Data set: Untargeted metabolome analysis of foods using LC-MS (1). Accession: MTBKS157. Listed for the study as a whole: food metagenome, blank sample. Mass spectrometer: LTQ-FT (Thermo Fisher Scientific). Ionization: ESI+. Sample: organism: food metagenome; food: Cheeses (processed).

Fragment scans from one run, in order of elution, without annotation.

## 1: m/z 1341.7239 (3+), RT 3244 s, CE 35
**70-100%** 1993.6433	1999.6344
**30-70%** 1911.5116	1934.2478	1956.5250
**10-30%** 1699.9012	1776.7360	1885.8689	1894.3782	1909.6155	1928.9758	1960.2517	1965.9686	1966.6443	1979.5535	1986.1578	1994.7560	1998.5511

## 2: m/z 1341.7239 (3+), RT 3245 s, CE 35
**70-100%** 1938.9745	1950.9460	1975.0519	1997.2924
**30-70%** 1917.0964	1926.3767	1942.2877	1958.4078	1972.8617	1976.1432	1983.9113	1989.4578	1992.7844	1999.8212
**10-30%** 1910.2953	1920.2177	1967.7454	1987.3186

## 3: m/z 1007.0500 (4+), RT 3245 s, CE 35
**70-100%** 1962.1555	1998.4860
**30-70%** 1828.5966	1896.8254	1905.9227	1944.0594	1954.0350
**10-30%** 1833.9519	1854.0963	1862.2269	1963.4034	1969.0144	1971.3737	1976.8505	1978.1998	1985.2249	1989.8547	1999.6864

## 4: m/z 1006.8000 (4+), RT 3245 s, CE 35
**70-100%** 1902.4611	1938.9183
**30-70%** 1871.9806	1971.0311	1983.4119
**10-30%** 1709.0862	1961.0447	1966.1871	1967.1127	1972.6271	1989.5836	1997.2458	1997.9290	1999.8568
**0-10%** 1819.4796	1950.1443	1956.5890	1986.4231

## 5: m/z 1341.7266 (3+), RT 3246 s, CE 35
**70-100%** 1963.4027
**30-70%** 1949.1985
**10-30%** 1979.4739
**0-10%** 1946.9006	1950.7594	1973.6144	1984.7726	1995.5834

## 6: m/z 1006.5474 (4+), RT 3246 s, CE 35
**70-100%** 1933.6707
**30-70%** 1968.7024
**10-30%** 1717.9686	1932.4514	1952.7914
**0-10%** 1854.7604	1856.7268	1904.3000	1918.8741	1919.8074	1975.3273	1981.8087	1995.8297	1998.2971

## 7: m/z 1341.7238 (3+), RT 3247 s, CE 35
**70-100%** 1971.2640	1981.8741	1995.5997
**30-70%** 1964.0109	1991.0221	1997.0524
**10-30%** 1878.8688	1884.8035	1936.9919	1947.2841	1959.0452	1976.1907	1977.8430	1980.1542
**0-10%** 1937.9479	1978.9174	1998.0228	1999.8541

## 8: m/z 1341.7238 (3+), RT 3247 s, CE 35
**70-100%** 1963.5164
**30-70%** 1932.5385
**10-30%** 1901.7538	1921.2408	1946.0543	1984.3529	1998.5261
**0-10%** 1834.3190	1844.0670	1968.9607	1970.2540	1971.0226	1972.1534	1973.8251	1978.5831	1981.5623	1994.6171	1999.9615

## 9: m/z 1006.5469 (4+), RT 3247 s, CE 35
**70-100%** 1974.5657
**30-70%** 1999.3386
**10-30%** 1801.1998	1844.9261	1907.8007	1925.6018	1972.8298	1975.2649	1981.4836	1988.4916
**0-10%** 1911.1891	1960.6957	1963.9144	1968.7942	1986.1757	1989.3807	1990.4705	1992.6188

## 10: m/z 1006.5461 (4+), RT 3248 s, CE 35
**70-100%** 1912.9056	1986.7350
**30-70%** 1944.5414	1990.6716
**10-30%** 583.2894	969.0582	1841.5724	1855.4218	1879.7858	1898.6681	1914.3756	1936.2048	1943.2003	1956.6444	1972.1962	1985.9247	1988.3094	1998.8533

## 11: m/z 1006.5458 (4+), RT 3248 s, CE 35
**70-100%** 1983.4973
**30-70%** 1985.4124
**10-30%** 935.4811	1908.0706	1946.4231	1948.1373	1958.1879	1969.1506	1978.7123	1980.7946	1997.9343
**0-10%** 1903.3636	1916.9755	1936.5277	1954.3694	1963.4991	1970.9435	1984.8082

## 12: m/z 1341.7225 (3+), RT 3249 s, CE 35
**70-100%** 1990.2030	1993.9089
**30-70%** 1853.4885	1931.9363
**10-30%** 1837.8362	1914.5653	1921.3069	1977.9760	1998.6262
**0-10%** 1930.4510	1935.7325	1955.0985	1958.9230	1970.3162	1985.7423	1995.6793	1997.2225	1999.4357

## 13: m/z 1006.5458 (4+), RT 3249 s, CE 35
**70-100%** 1962.0729
**30-70%** 1954.5599	1989.8367
**10-30%** 1906.0983	1945.5172	1947.0999	1953.4084	1998.8356
**0-10%** 583.4404	1813.1124	1894.3752	1938.2548	1966.8523	1973.5353	1981.9060	1986.0685	1988.4618	1990.6998

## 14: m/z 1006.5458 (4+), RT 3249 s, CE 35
**70-100%** 1977.1125
**30-70%** 1885.6086	1913.8748	1980.3729	1988.3173	1996.3684	1999.3390
**10-30%** 1934.7816	1939.4508	1941.2743	1960.8395	1966.7533	1968.5104	1969.5380	1983.0035	1993.1754	1993.7955	1999.9806

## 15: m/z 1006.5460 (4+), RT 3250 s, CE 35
**70-100%** 1940.1584
**30-70%** 1877.1864	1907.2562	1933.6671	1945.2709
**10-30%** 908.4402	979.8416	1806.3782	1845.9012	1865.4659	1944.0062	1946.1862	1962.7467	1968.3718	1976.9142	1985.4923	1991.6185	1996.4652

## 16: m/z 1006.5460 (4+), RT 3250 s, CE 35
**70-100%** 1951.3591
**30-70%** 1924.6536
**10-30%** 1925.5989	1934.4340	1965.5460	1973.3099	1994.9564
**0-10%** 583.4696	1816.2059	1876.6580	1923.7279	1926.4884	1938.1981	1949.3093	1960.6576	1966.3856	1986.4709	1997.6200

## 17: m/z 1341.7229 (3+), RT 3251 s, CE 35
**70-100%** 1998.1613
**30-70%** 1928.5872	1942.1498	1949.9222	1962.7003	1972.9464	1975.6161	1999.4337
**10-30%** 1780.4753	1817.4006	1849.5891	1883.7621	1921.9617	1967.0197	1968.0717	1969.5543	1988.5651	1995.7938

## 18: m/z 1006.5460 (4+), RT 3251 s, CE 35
**70-100%** 1989.2654
**30-70%** 1948.4729	1952.2467	1996.7489
**10-30%** 1936.8197	1938.3466	1960.0543	1985.9132	1997.8712
**0-10%** 934.7727	1883.7450	1925.3302	1962.5809	1970.6195	1984.8204	1992.3821	1995.3010	1999.6589

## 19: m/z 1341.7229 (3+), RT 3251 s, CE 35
**70-100%** 1932.6400	1978.7400
**30-70%** 1806.6637	1899.8461	1902.5497	1904.6102	1951.4027	1959.7596	1981.3357
**10-30%** 1919.6036	1925.4054	1971.9187	1980.2687	1982.9866	1991.0060	1997.5492
**0-10%** 1868.0212	1986.0978

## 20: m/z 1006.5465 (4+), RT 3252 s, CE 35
**70-100%** 1949.5637	1973.9211	1998.5343
**30-70%** 1929.9753	1956.2659	1988.2684
**10-30%** 1853.5121	1860.3566	1957.5159	1968.0813	1977.2103	1985.0315
**0-10%** 1892.6652	1902.0856	1918.6029	1964.4725	1978.2830	1996.1327

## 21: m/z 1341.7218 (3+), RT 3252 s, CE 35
**70-100%** 1878.8568	1972.0043
**30-70%** 1909.4752	1920.0560	1928.6774	1970.1984
**10-30%** 1854.0560	1891.2885	1937.2239	1975.9323	1978.1866	1999.9974
**0-10%** 1795.4832	1923.2638	1948.9205	1955.4091	1960.2552	1998.9784

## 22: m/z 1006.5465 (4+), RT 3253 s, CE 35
**70-100%** 1947.4465	1965.8909
**30-70%** 1871.2025	1937.9432	1980.0748	1983.1559	1994.1848
**10-30%** 583.3223	1833.0450	1851.7317	1888.0975	1962.1711	1973.4949	1974.8439	1979.4108	1984.1879	1992.0970	1995.9513

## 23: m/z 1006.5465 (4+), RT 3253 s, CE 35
**70-100%** 1996.3519
**30-70%** 1978.4222	1999.0009
**10-30%** 1855.3933	1887.9460	1942.4374	1965.6843	1993.7438
**0-10%** 1793.1042	1815.0756	1840.0022	1878.7885	1939.6635	1957.1505	1977.4535	1992.8248	1995.3464	1997.6373

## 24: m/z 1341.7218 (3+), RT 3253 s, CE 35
**70-100%** 1963.3978
**30-70%** 1900.2581	1969.2526	1983.5834	1997.7994	1998.4749
**10-30%** 1825.9164	1876.2313	1909.3259	1917.9196	1921.6931	1943.3102	1952.1521	1954.4620	1961.7992	1975.0966	1993.7430	1999.2279

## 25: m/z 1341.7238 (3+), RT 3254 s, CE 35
**70-100%** 1938.4841	1952.6149
**30-70%** 1908.4690	1975.8287
**10-30%** 1910.1290	1940.0374	1972.7839	1975.0922	1979.8074	1990.6002	1996.2255
**0-10%** 1840.6666	1860.4987	1951.0758	1970.1156	1971.3469	1984.7633	1985.9236

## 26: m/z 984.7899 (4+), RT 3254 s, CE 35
**70-100%** 1945.5226
**30-70%** 740.4784	956.5381	1980.2772	1998.7244
**10-30%** 577.4977	741.5266	957.6311	1896.7538	1903.9281	1918.3043	1922.3229	1929.6833	1936.9104	1963.3859	1966.0042	1974.9431	1992.6420

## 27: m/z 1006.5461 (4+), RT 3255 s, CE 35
**70-100%** 1978.4622
**30-70%** 1914.9202	1927.7948	1962.0143	1970.4631	1972.4124	1994.0448
**10-30%** 1846.8798	1874.6205	1902.4330	1921.6515	1923.9105	1951.7815	1977.1644	1979.6012
**0-10%** 934.5084	1896.7677	1999.0013

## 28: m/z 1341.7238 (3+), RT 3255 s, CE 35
**70-100%** 1939.1906	1951.0009	1988.5300
**30-70%** 1974.3035	1986.2750
**10-30%** 1839.8346	1935.7976	1957.3236	1967.6422	1969.9962	1978.9242	1989.7218	1999.0184
**0-10%** 1919.5002	1953.3839	1962.2762	1979.7189	1999.9607

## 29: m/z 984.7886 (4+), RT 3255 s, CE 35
**70-100%** 924.5933	947.8900	1906.8256	1996.8650
**30-70%** 956.6128	957.5986	960.8380	1870.7722	1911.9866	1957.1775	1991.8854	1998.2708
**10-30%** 740.3170	1032.5814	1057.5648	1889.3090	1982.7804	1993.2587

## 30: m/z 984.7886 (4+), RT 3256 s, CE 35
**70-100%** 1967.7714
**30-70%** 956.5511	1887.7675	1952.6547
**10-30%** 577.5140	740.4797	966.4735	1921.9036	1992.3718
**0-10%** 679.3185	722.4391	741.5439	957.5430	1765.1394	1831.5787	1953.7911	1982.6993	1996.6653

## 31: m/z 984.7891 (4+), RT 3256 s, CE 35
**70-100%** 740.4469	956.6576	1977.8051
**30-70%** 577.4614	966.6495	1966.8138	1987.8776
**10-30%** 478.2919	609.3744	722.4828	924.4926	947.4170	960.5286	1766.9567	1921.3241	1984.4197	1989.3704	1990.4631

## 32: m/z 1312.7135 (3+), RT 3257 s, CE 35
**70-100%** 1957.6375	1971.2727
**30-70%** 1982.9515
**10-30%** 1939.1793	1956.7396	1963.3572	1966.3284	1993.7047
**0-10%** 1909.1600	1930.8539	1933.0392	1953.8674	1967.4353	1986.8064	1998.5763

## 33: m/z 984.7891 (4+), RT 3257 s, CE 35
**70-100%** 1935.6832	1967.8658	1971.3549	1993.9197
**30-70%** 947.7137	960.7106	1936.4384	1969.0197	1977.1366	1997.6882
**10-30%** 924.4686	925.1355	956.5680	1032.5413	1057.6150	1974.5305	1998.8419	1999.4828

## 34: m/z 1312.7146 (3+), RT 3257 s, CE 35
**70-100%** 1956.2957	1984.8156
**30-70%** 1961.3982	1988.5309	1998.7014
**10-30%** 1846.2206	1883.6925	1900.4039	1911.2600	1945.0861	1955.2634	1958.7576	1973.0862
**0-10%** 1875.7999	1899.7755	1918.0140	1933.1471	1999.4821

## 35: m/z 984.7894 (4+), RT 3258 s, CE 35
**70-100%** 1918.8928	1967.6653	1987.0038
**10-30%** 740.4636	956.6790	1886.1512	1921.1550	1961.0040	1964.3372	1979.3279	1983.3280	1997.5525	1999.8654
**0-10%** 577.4271	722.5156	1834.9532	1951.6415	1967.0177

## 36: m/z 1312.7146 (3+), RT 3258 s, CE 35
**70-100%** 1941.8502
**30-70%** 1930.1034	1935.3412	1968.2540	1982.2747	1983.4235
**10-30%** 1886.4573	1980.0295	1984.7883	1987.9645	1993.5022
**0-10%** 1818.2429	1893.8866	1925.1791	1959.0203	1970.7086	1989.4584	1996.3112

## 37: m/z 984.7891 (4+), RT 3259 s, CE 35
**70-100%** 1967.7449
**30-70%** 740.5348	956.5406
**10-30%** 478.3903	577.3495	609.4898	722.4808	821.5560	842.4493	957.6702	966.5991	1796.1288	1838.2948	1965.4498	1972.6281	1976.9113	1989.3988	1999.5909

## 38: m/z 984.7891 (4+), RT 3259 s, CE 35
**70-100%** 1996.6447
**30-70%** 1944.4202
**10-30%** 740.5696	1721.6696	1946.6412	1987.7938	1989.1584	1992.2577
**0-10%** 577.3877	924.4216	925.2604	947.7964	957.6405	1032.6515	1058.3381	1155.0803	1921.2073	1963.7537

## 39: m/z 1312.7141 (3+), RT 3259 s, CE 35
**70-100%** 1971.4156
**30-70%** 1961.8412
**10-30%** 1874.8829	1913.7013	1947.4545	1949.4335	1972.3724	1999.9996
**0-10%** 1825.9181	1832.7585	1901.4811	1944.1227	1952.5729	1961.1434	1979.8826

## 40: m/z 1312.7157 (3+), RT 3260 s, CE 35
**70-100%** 1960.1549
**30-70%** 1949.6830	1982.8517	1990.3298
**10-30%** 1796.4635	1816.1692	1843.7860	1858.4640	1918.3246	1945.4335	1958.8978	1968.6364	1971.5778	1977.1139	1988.2877
**0-10%** 1776.5470	1939.2377	1951.1794

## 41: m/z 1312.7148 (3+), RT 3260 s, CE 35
**70-100%** 1934.8552
**10-30%** 1916.6398	1953.1678
**0-10%** 1842.7467	1889.0188	1947.6180	1974.6835	1977.3129	1978.9089	1979.8831	1983.1544	1993.5587	1994.5985

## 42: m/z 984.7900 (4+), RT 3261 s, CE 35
**70-100%** 740.4978	956.5200	1994.1674
**30-70%** 722.4209	1969.4187	1979.5676	1990.3348
**10-30%** 577.4240	609.4065	620.4571	885.5341	966.6508	1881.4323	1957.9884	1986.5309	1988.5223	1997.5881	1999.1683

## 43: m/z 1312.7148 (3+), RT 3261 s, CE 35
**70-100%** 1976.6472
**30-70%** 1874.7888	1886.5499	1929.7694
**10-30%** 1964.9138	1968.1393	1973.0868	1977.6896	1981.0759	1985.5760	1986.6063	1999.9694
**0-10%** 1904.6204	1923.5608	1941.2362	1963.7478	1990.6901	1996.3224

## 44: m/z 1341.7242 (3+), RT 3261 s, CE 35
**70-100%** 1939.4525
**30-70%** 1963.1486
**10-30%** 1888.8123	1959.1682	1970.9601	1976.4388	1989.6580	1991.2220	1997.4808
**0-10%** 1857.0360	1915.5121	1937.9978	1968.8684	1973.1565	1982.3168	1984.6755	1992.3558	1995.6848

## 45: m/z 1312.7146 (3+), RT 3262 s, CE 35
**70-100%** 1997.0038
**10-30%** 1969.9470
**0-10%** 1911.2356	1911.9329	1922.1527	1924.5433	1974.6316

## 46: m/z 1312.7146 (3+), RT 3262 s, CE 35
**70-100%** 1961.1647
**30-70%** 1977.7504	1990.1129	1992.6155
**10-30%** 1817.8230	1883.1788	1929.0885	1931.2058	1963.8378	1967.4994	1979.7118	1991.1771	1995.0470
**0-10%** 1948.4247	1984.9646	1987.0270	1993.5841	1999.2653

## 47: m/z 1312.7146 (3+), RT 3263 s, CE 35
**70-100%** 1996.9449
**10-30%** 1979.6869
**0-10%** 1954.4645

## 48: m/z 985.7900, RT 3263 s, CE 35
**70-100%** 924.9066	947.8088
**30-70%** 960.7910
**10-30%** 908.5211	927.8634	948.8119
**0-10%** 475.2002	583.3210	740.4452	743.7278	798.1438	909.5192	925.7458	935.1624	935.8684	943.4147	956.5298	957.6516

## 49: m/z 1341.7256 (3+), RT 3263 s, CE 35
**70-100%** 1956.7765
**30-70%** 1998.2753
**10-30%** 1871.1433	1874.6066	1887.0551	1971.4325	1983.4358	1990.4989	1995.5299
**0-10%** 1749.5189	1838.6199	1905.6165	1914.9232	1919.6427	1967.4772	1984.8522	1991.6173	1996.7943

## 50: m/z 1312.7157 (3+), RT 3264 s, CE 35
**70-100%** 1988.3245
**10-30%** 1924.9491	1950.2919	1977.4904	1997.3810
**0-10%** 1851.4288	1858.7278	1872.5929	1881.2727	1936.3881	1945.3416	1964.5189	1967.4269	1970.7164	1971.6161	1982.0599	1990.5094	1998.3944

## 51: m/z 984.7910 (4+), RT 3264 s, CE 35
**70-100%** 1991.6722
**30-70%** 924.9100	947.7255	1932.5969
**10-30%** 960.7546	1032.6372	1057.5767	1996.3016
**0-10%** 908.5104	927.7269	1033.6744	1440.5127	1813.1042	1903.5179	1967.8849	1969.9552	1973.4241	1980.6835

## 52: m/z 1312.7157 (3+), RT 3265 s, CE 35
**70-100%** 1968.8450	1996.2806
**30-70%** 1972.3503
**10-30%** 1786.5061	1872.9426	1879.0699	1923.2284	1942.6726	1953.3263	1956.8602	1968.1027	1973.9674	1984.7887	1986.9861	1993.3978	1994.8527
**0-10%** 1955.2689	1989.6456

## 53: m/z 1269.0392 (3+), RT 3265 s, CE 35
**70-100%** 1985.8585
**30-70%** 1985.1874	1994.6365	1996.1492
**10-30%** 1820.7220	1851.5046	1854.8850	1856.2307	1910.3256	1967.6766	1973.4626	1974.5490	1993.1140	1993.8870	1995.2468	1998.4738	1999.7413
**0-10%** 1734.7792

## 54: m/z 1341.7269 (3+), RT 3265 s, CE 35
**70-100%** 1983.7640
**30-70%** 1993.8949
**10-30%** 1892.6002	1910.8406	1965.6697	1994.8689	1997.2053	1998.2292
**0-10%** 1779.2465	1863.8253	1920.0204	1929.5627	1939.2888	1946.6218	1949.2726	1950.1464	1961.5515	1964.1495

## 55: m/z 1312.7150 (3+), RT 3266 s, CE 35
**70-100%** 1968.9479	1987.1637
**30-70%** 1856.2731	1932.9260	1957.4520	1997.4996	1999.1086
**10-30%** 1915.8151	1920.4044	1925.8595	1946.2157	1959.5238	1961.7463	1967.7689	1971.5922	1973.9070	1975.4310	1983.6127

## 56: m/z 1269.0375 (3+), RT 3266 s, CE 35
**70-100%** 1978.5985
**30-70%** 1828.7128	1933.9264	1958.1608	1993.4060
**10-30%** 1743.7195	1803.9132	1869.9984	1917.7845	1936.7477	1937.7911	1948.0110	1989.2267	1990.6813	1994.4050	1998.6193
**0-10%** 1913.2726	1920.1835

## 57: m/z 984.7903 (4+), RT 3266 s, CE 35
**70-100%** 947.7057	1990.4412
**30-70%** 924.7435	960.6432	1057.4863	1952.1532	1958.6727
**10-30%** 908.5592	1032.6082	1058.5443	1440.4423	1832.2825	1862.6449	1929.6635	1965.1434	1973.2465	1981.7841	1986.0887

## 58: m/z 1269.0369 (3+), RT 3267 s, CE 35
**70-100%** 1966.0065	1967.5089	1988.9821
**30-70%** 1878.2249	1879.1984	1944.7531	1974.6774	1991.2916	1998.1454
**10-30%** 1884.6550	1905.5585	1911.3400	1925.4960	1929.7185	1937.7919	1980.0299	1985.6477	1990.4309

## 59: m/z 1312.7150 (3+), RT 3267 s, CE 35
**70-100%** 1951.4089	1992.8834
**30-70%** 1926.9025
**10-30%** 1900.8512	1935.0344	1949.3065	1956.9172	1988.9283
**0-10%** 1896.9510	1909.7377	1927.9850	1941.2620	1952.4591	1953.5587	1959.1466	1969.4548	1973.1637	1984.0941

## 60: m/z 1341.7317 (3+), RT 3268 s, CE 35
**70-100%** 1912.2704	1976.5021	1995.5651
**30-70%** 1889.9286	1904.7755	1945.3925	1946.4698	1971.0480	1997.2645
**10-30%** 1878.8578	1892.4402	1915.0013	1932.8463	1948.0985	1958.6268	1967.4594	1987.8756
**0-10%** 1974.5358

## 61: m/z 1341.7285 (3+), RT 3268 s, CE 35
**70-100%** 1943.1324
**30-70%** 1925.7955	1935.5594	1963.1569
**10-30%** 1842.0219	1932.0042	1949.5486	1953.4001	1960.8156	1971.6444	1976.1482	1980.8395	1982.1676	1995.2146	1997.1996	1997.8009
**0-10%** 1921.0134	1945.4508

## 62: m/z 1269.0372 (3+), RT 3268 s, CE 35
**70-100%** 1930.2264	1974.5585	1992.1991
**30-70%** 1958.1654	1966.4965	1970.0111	1986.5847	1988.0955	1999.8961
**10-30%** 1878.5627	1897.4789	1978.1633	1988.8754
**0-10%** 1936.0026	1946.1233	1961.6554	1973.2756	1990.6769

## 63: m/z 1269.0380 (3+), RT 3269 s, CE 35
**70-100%** 1972.5316
**30-70%** 1950.7780	1992.8655
**10-30%** 1873.9669	1884.5001	1922.3019	1928.2091	1936.7620	1960.1188	1961.7013	1967.1967	1999.6547
**0-10%** 1713.4603	1897.2841	1906.1810	1944.1635	1970.0848	1983.8856

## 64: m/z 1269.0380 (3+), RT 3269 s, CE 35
**70-100%** 1999.3357
**30-70%** 1951.1462	1956.7001	1960.6068
**10-30%** 1383.8690	1734.9152	1925.1547	1930.4296	1970.2400	1971.0105	1981.7058	1983.2272	1983.8795	1999.9596
**0-10%** 1039.5103	1040.6219	1786.6667	1840.8347

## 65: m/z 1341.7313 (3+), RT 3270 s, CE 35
**70-100%** 1989.0094
**30-70%** 1907.4543	1945.4471	1946.9320	1961.7283	1974.1613	1974.7888	1987.5413
**10-30%** 1913.4974	1914.7445	1919.5853	1927.8964	1971.5217	1992.0844	1998.5392
**0-10%** 1903.5387	1940.8217	1954.7820

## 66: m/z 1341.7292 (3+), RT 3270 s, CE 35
**70-100%** 1972.8474	1984.7184	1986.7810
**30-70%** 1956.4291	1976.9518	1980.7369
**10-30%** 1849.8601	1888.4529	1921.7035	1925.9723	1932.2816	1950.1954	1952.9930	1959.5715	1969.7042	1990.5979	1996.4612
**0-10%** 1949.1095

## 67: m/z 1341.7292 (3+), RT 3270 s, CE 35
**70-100%** 1962.6801	1992.7224
**30-70%** 1877.9286	1991.8475
**10-30%** 1920.4894	1964.1034	1973.9564	1981.6913	1982.8070	1991.0616	1993.8143	1996.9156
**0-10%** 1897.5834	1958.2699	1960.0031	1966.3118	1969.3619	1978.9651

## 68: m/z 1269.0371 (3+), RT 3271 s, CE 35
**70-100%** 1973.2631
**30-70%** 1995.6516
**10-30%** 1931.2386	1934.6676	1944.5585	1946.3118	1947.9347	1955.0787	1959.2980	1971.8187	1974.6677	1982.1908
**0-10%** 1851.9420	1863.5887	1877.5631	1920.0510	1936.9178	1943.8905

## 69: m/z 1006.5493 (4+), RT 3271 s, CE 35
**70-100%** 1946.8737	1994.4720
**30-70%** 1928.7841	1969.8342	1996.4506
**10-30%** 968.3933	969.2870	989.8435	1902.9275	1918.3446	1919.6901	1929.9397	1935.0247	1940.0833	1944.1000	1982.1373	1987.2296	1992.4662

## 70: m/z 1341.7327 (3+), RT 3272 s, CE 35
**70-100%** 1946.8547
**30-70%** 1981.1566	1999.8010
**10-30%** 1896.3718	1900.5660	1910.4036	1934.0188	1947.8821	1949.0818	1958.7360	1962.5109	1973.6271
**0-10%** 1849.7880	1881.7592	1924.2345	1952.3756	1977.6477	1998.6610

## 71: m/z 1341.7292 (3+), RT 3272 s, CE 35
**70-100%** 1899.6101	1989.5656
**10-30%** 1857.8435	1888.3087	1934.8661	1966.2268	1971.2585	1977.2433	1981.6200
**0-10%** 1686.2455	1883.9967	1937.0302	1940.4242	1944.0686	1956.0315	1976.2533	1982.6349	1983.4835

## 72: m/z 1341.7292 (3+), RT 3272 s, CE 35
**70-100%** 1937.4108	1964.6244	1977.3954
**30-70%** 1880.6112	1902.6858	1958.4675	1972.1984	1991.9296	1993.4553	1995.6586
**10-30%** 1718.4137	1868.3964	1898.6185	1962.9855	1974.3141	1988.8925	1990.1194	1998.8661

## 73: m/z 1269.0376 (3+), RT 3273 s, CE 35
**70-100%** 1384.3225	1984.3124
**30-70%** 1039.5311	1040.7380	1225.6709	1383.6958	1734.8547	1918.0476	1926.7537	1931.8475	1955.2795	1963.4313	1986.1067	1998.0642
**10-30%** 1334.5006	1735.8318	1977.2214	1993.4706

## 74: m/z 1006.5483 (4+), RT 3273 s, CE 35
**70-100%** 1968.6901	1980.0927
**10-30%** 1834.1617	1934.2473	1941.4681	1950.9042	1959.2189	1971.0746	1978.9856	1983.3303	1989.0834	1992.7493	1998.8358
**0-10%** 1893.2189	1897.5427	1938.2384	1963.3820	1976.5505
